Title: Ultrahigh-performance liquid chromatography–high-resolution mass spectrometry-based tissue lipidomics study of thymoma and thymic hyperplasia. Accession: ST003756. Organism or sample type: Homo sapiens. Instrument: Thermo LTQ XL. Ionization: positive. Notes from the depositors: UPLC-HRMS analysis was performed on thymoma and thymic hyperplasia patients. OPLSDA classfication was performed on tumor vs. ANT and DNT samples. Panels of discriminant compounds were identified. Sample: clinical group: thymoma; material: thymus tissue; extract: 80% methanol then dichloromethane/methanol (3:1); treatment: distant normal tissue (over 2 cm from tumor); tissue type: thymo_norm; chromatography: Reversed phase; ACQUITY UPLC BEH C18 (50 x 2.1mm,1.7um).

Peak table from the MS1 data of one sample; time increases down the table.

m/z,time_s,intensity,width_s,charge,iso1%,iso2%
760.522,544,2.9e4,10,-,-,-
810.678,544,2.6e4,12,1,31,-
811.660,544,1.3e4,6,-,-,-
338.332,544,1.1e4,22,-,-,-
821.622,545,5.9e4,17,-,-,-
810.549,545,2.1e4,11,1,68,-
769.504,545,1.8e4,11,-,-,-
761.637,545,1.5e4,11,-,-,-
933.627,545,1.3e4,6,-,-,-
653.519,545,1.1e4,7,-,-,-
810.692,545,1.1e4,8,-,-,-
799.628,545,1.0e4,16,-,-,-
789.626,546,2.4e4,6,-,-,-
786.724,546,2.1e4,24,-,-,-
627.523,546,1.4e4,16,-,-,-
762.614,546,1.3e4,7,-,-,-
577.495,546,1.2e4,10,-,-,-
716.523,546,1.2e4,29,-,-,-
787.455,546,9.8e3,12,-,-,-
786.286,546,9.4e3,12,-,-,-
758.626,547,1.9e4,13,-,-,-
786.786,547,1.7e4,12,-,-,-
142.026,547,1.2e4,19,-,-,-
786.847,547,1.2e4,12,-,-,-
787.421,547,1.1e4,13,-,-,-
137.046,547,9.8e3,21,-,-,-
757.596,547,9.4e3,13,-,-,-
825.557,548,1.3e4,16,1,55,-
786.258,548,1.1e4,7,-,-,-
786.557,549,1.0e5,16,-,-,-
429.455,549,1.8e4,11,-,-,-
627.492,549,1.5e4,8,-,-,-
113.107,549,1.2e4,12,-,-,-
200.106,549,1.0e4,11,-,-,-
810.569,549,3.3e4,11,-,-,-
768.519,549,3.0e4,11,-,-,-
406.329,549,2.2e4,17,-,-,-
708.512,549,1.4e4,20,-,-,-
1169.937,549,1.0e4,12,1,74,-
200.110,550,2.9e4,9,-,-,-
787.540,550,2.8e4,11,-,-,-
932.620,550,1.7e4,22,-,-,-
422.303,550,1.6e4,14,-,-,-
780.635,550,1.5e4,20,-,-,-
768.494,550,1.4e4,10,-,-,-
786.758,551,2.0e4,17,-,-,-
734.549,551,1.8e4,17,-,-,-
815.578,551,1.1e4,5,-,-,-
103.131,551,1.0e4,12,-,-,-
122.096,551,1.0e4,12,-,-,-
786.658,552,5.8e4,18,-,-,-
786.513,552,3.8e4,23,-,-,-
786.313,552,1.1e4,11,-,-,-
833.586,552,1.1e4,16,-,-,-
786.337,552,9.5e3,13,2,141,-
794.623,553,3.4e4,5,-,-,-
786.352,553,1.1e4,18,2,141,-
552.533,553,1.1e4,13,-,-,-
787.629,554,8.6e4,9,-,-,-
786.649,554,6.5e4,6,1,53,-
791.580,554,3.2e4,6,-,-,-
787.702,554,1.7e4,19,-,-,-
718.607,554,1.7e4,12,-,-,-
786.775,554,1.7e4,19,-,-,-
760.634,554,1.5e4,14,-,-,-
786.425,554,1.5e4,5,-,-,-
761.624,554,1.4e4,13,-,-,-
776.616,554,1.4e4,6,-,-,-
789.560,554,1.2e4,6,-,-,-
760.524,554,1.1e4,7,-,-,-
786.298,554,1.1e4,4,-,-,-
718.518,554,1.1e4,8,-,-,-
786.714,555,3.1e4,14,1,48,-
787.499,555,1.6e4,20,-,-,-
909.624,555,1.3e4,9,-,-,-
776.525,555,1.0e4,9,-,-,-
788.682,555,9.6e3,9,-,-,-
688.194,556,1.4e4,6,-,-,-
787.736,556,1.3e4,12,-,-,-
786.570,557,1.0e5,21,1,54,-
760.622,557,2.8e4,9,-,-,-
786.812,557,1.4e4,15,-,-,-
744.621,557,1.3e4,6,-,-,-
802.572,557,1.3e4,23,-,-,-
358.368,557,1.2e4,21,-,-,-
786.455,557,1.8e4,6,-,-,-
785.648,557,1.3e4,9,-,-,-
786.825,557,1.1e4,11,-,-,-
797.597,557,9.5e3,14,-,-,-
714.544,558,6.3e4,15,1,42,-
795.627,558,3.8e4,13,-,-,-
786.748,558,2.0e4,9,1,54,-
908.621,558,1.8e4,22,-,-,-
627.504,558,1.4e4,10,-,-,-
540.534,559,2.1e4,11,-,-,-
200.114,560,2.6e4,6,-,-,-
812.703,560,2.0e4,4,-,-,-
752.583,560,2.0e4,18,-,-,-
787.677,560,1.7e4,16,-,-,-
800.441,560,1.6e4,12,-,-,-
689.197,560,1.1e4,7,-,-,-
776.535,560,9.7e3,11,-,-,-
812.558,561,6.4e4,12,1,41,-
198.240,561,4.4e4,6,-,-,-
812.500,561,2.5e4,19,-,-,-
747.627,561,2.3e4,7,-,-,-
747.600,561,2.2e4,12,-,-,-
787.558,561,2.0e4,16,-,-,-
818.579,561,1.7e4,21,-,-,-
785.654,561,1.5e4,14,-,-,-
791.540,561,1.4e4,8,-,-,-
812.447,561,1.3e4,15,-,-,-
835.667,561,1.1e4,14,-,-,-
793.568,562,5.5e4,19,-,-,-
787.643,562,4.4e4,14,-,-,-
771.576,562,3.7e4,18,-,-,-
203.157,562,3.3e4,17,-,-,-
790.514,562,2.5e4,5,-,-,-
786.505,562,2.4e4,6,-,-,-
786.690,562,2.3e4,19,-,-,-
814.592,562,2.1e4,12,-,-,-
813.716,562,1.5e4,16,-,-,-
241.562,562,1.1e4,11,-,-,-
813.548,563,3.2e4,22,-,-,-
273.494,563,2.0e4,17,-,-,-
203.407,563,1.6e4,16,-,-,-
786.658,564,2.9e4,16,-,-,-
720.545,564,2.2e4,20,-,-,-
618.396,564,1.2e4,15,-,-,-
888.645,564,1.1e4,7,-,-,-
812.691,565,4.7e4,15,-,-,-
812.473,565,2.1e4,11,-,-,-
812.424,565,1.5e4,11,3,141,-
761.562,565,1.1e4,21,-,-,-
606.499,565,1.1e4,7,-,-,-
812.581,565,1.1e5,17,1,53,-
102.091,565,6.2e4,47,-,-,-
812.669,565,5.3e4,19,1,51,-
813.661,565,4.7e4,9,-,-,-
768.591,565,4.2e4,10,1,49,-
810.655,565,2.2e4,19,-,-,-
877.547,565,2.2e4,16,-,-,-
841.640,565,1.3e4,20,-,-,-
812.378,565,1.2e4,7,-,-,-
197.643,565,9.4e3,22,-,-,-
198.244,566,4.8e4,16,-,-,-
812.711,566,2.9e4,15,-,-,-
812.525,566,2.7e4,6,-,-,-
429.443,566,2.1e4,14,-,-,-
812.770,566,1.8e4,12,-,-,-
606.511,566,1.6e4,13,-,-,-
786.511,566,1.4e4,11,-,-,-
850.570,566,1.1e4,17,-,-,-
751.595,566,1.1e4,20,-,-,-
816.573,567,1.1e5,29,1,46,-
734.550,567,1.5e4,14,-,-,-
734.541,567,1.1e4,22,-,-,-
200.116,568,3.2e4,14,-,-,-
813.694,568,2.5e4,16,-,-,-
790.634,568,1.9e4,12,-,-,-
776.579,568,1.9e4,7,-,-,-
966.241,568,1.6e4,12,-,-,-
812.821,568,1.5e4,6,-,-,-
914.661,568,1.4e4,15,-,-,-
812.834,568,1.3e4,15,-,-,-
792.968,568,1.0e4,13,-,-,-
198.163,568,9.8e3,13,-,-,-
1169.939,568,9.6e3,12,-,-,-
791.543,569,2.2e4,6,-,-,-
828.503,569,1.3e4,24,-,-,-
816.592,569,1.2e4,7,-,-,-
603.508,570,2.9e4,9,1,59,63
605.529,570,1.6e4,9,-,-,-
791.603,570,1.6e4,10,-,-,-
790.498,570,1.1e4,8,-,-,-
627.516,570,1.0e4,14,-,-,-
860.520,570,9.6e3,21,-,-,-
772.612,571,2.2e4,12,-,-,-
786.697,571,1.8e4,15,-,-,-
780.580,571,1.8e4,11,-,-,-
338.332,571,1.3e4,28,-,-,-
812.758,571,9.6e3,4,-,-,-
786.641,572,5.7e4,19,-,-,-
812.568,572,3.9e4,7,1,48,-
786.536,572,2.5e4,13,-,-,-
760.556,572,2.5e4,20,-,-,-
605.521,572,2.4e4,20,1,51,-
810.567,572,1.3e4,23,-,-,-
878.551,572,1.2e4,19,-,-,-
768.624,572,1.1e4,9,-,-,-
788.579,572,1.0e4,9,-,-,-
384.361,572,9.7e3,5,-,-,-
241.558,572,9.5e3,8,-,-,-
797.649,573,4.6e4,18,1,51,16
720.618,573,3.2e4,21,1,42,-
720.561,573,3.0e4,16,-,-,-
604.512,573,1.6e4,20,-,-,-
384.336,573,1.4e4,22,-,-,-
769.531,573,1.2e4,18,-,-,-
824.614,573,8.1e4,13,1,51,18
